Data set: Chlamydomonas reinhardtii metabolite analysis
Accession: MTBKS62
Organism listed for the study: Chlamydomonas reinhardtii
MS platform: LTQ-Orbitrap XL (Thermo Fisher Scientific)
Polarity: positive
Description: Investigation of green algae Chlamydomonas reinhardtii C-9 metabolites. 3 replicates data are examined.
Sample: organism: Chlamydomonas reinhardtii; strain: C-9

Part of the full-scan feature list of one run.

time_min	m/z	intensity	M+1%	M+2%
24.05	351.535	2.5e5	24	-
24.09	664.116	1.6e7	25	5
24.09	332.562	1.2e7	26	-
24.09	1327.226	8.8e5	48	20
24.09	359.521	6.3e5	-	-
24.09	664.618	4.6e5	10	-
24.09	542.068	3.6e5	19	-
24.09	249.063	3.4e5	8	-
24.09	995.671	3.1e5	66	-
24.09	359.017	2.3e5	-	-
24.09	691.076	2.3e5	47	-
24.14	686.098	2.4e6	22	5
24.14	1349.208	3.0e5	55	13
24.20	708.080	4.4e5	24	-
24.20	607.246	2.0e5	24	-
24.32	810.222	1.2e6	33	6
24.32	832.204	3.3e5	27	8
24.37	155.592	4.4e5	-	-
24.41	191.077	2.4e5	-	-
24.45	260.172	1.9e5	10	-
24.71	298.052	6.6e5	8	8
24.87	275.071	2.6e5	-	-
24.92	227.114	4.2e5	8	-
25.08	380.719	2.3e5	41	-
25.29	242.562	6.1e5	-	-
25.35	272.172	1.9e5	-	-
25.51	846.309	1.0e6	36	10
25.51	442.104	4.4e5	35	-
25.51	271.104	2.0e5	-	-
25.56	829.282	3.3e6	31	10
25.56	851.264	1.9e6	35	10
25.56	1232.416	5.6e5	4	-
25.56	434.118	1.9e5	36	-
25.56	1539.016	1.9e5	-	-
25.56	1224.552	1.9e5	116	-
25.62	1232.216	8.7e5	4	-
25.62	1232.617	3.2e5	-	-
25.62	244.165	2.9e5	10	-
25.67	1231.815	1.1e6	19	-
25.67	257.124	3.7e5	11	-
25.67	1539.266	3.2e5	121	-
25.73	1231.414	5.3e5	-	-
25.73	1539.517	4.3e5	-	-
25.78	1231.615	9.7e5	-	-
25.78	1540.018	3.1e5	-	-
25.83	1232.015	1.2e6	7	-
26.15	246.156	5.5e5	9	-
26.15	213.098	2.6e5	-	-
26.20	151.097	1.9e5	11	-
26.31	218.150	8.6e5	11	-
26.31	270.056	2.4e5	-	-
26.36	243.109	3.5e5	9	-
26.36	156.077	1.9e5	-	-
26.47	321.068	7.2e5	9	9
26.47	161.038	6.3e5	12	-
26.47	152.584	4.1e5	11	-
26.47	202.064	2.3e5	-	-
26.63	175.119	5.0e5	7	-
26.74	595.401	3.8e5	72	-
26.74	1189.796	2.7e5	73	32
26.79	323.280	4.0e5	20	-
26.95	262.140	3.5e5	8	-
27.00	276.167	3.2e5	9	-
27.11	991.335	2.4e6	41	13
27.11	342.139	6.3e5	13	-
27.11	523.130	3.0e5	44	-
27.17	1013.317	8.1e5	42	15
27.17	204.134	3.4e5	8	-
27.17	248.160	2.4e5	-	-
27.22	200.076	2.3e6	-	-
27.22	1008.362	7.7e5	42	14
27.37	399.144	3.6e6	17	5
27.42	298.097	6.4e6	11	4
27.42	201.074	4.1e5	14	-
27.46	200.076	8.9e6	15	-
27.51	254.070	5.7e6	18	-
27.51	507.133	7.0e5	16	8
27.51	255.068	5.2e5	19	-
27.72	1406.567	3.8e5	58	21
27.77	262.151	2.2e5	7	-
27.82	152.092	3.7e5	13	-
27.88	234.145	2.7e5	9	-
28.36	179.064	2.1e5	-	-
28.41	1170.415	6.2e5	44	20
28.46	1175.370	6.2e5	54	18
28.46	267.629	5.4e5	24	-
28.46	604.157	2.7e5	48	-
28.52	1153.388	1.2e6	48	19
28.57	371.113	3.0e5	12	-
28.73	307.147	3.4e5	10	-
29.32	277.137	3.7e5	10	-
29.32	255.155	2.4e5	-	-
29.73	1315.441	7.8e5	53	21
29.73	1337.423	3.4e5	61	23
29.73	1332.467	2.7e5	54	22
29.73	685.183	2.1e5	55	-
29.79	741.150	2.0e5	31	-
29.89	540.946	6.9e5	-	-
29.89	741.401	3.0e5	48	-
29.94	741.651	2.0e5	-	-
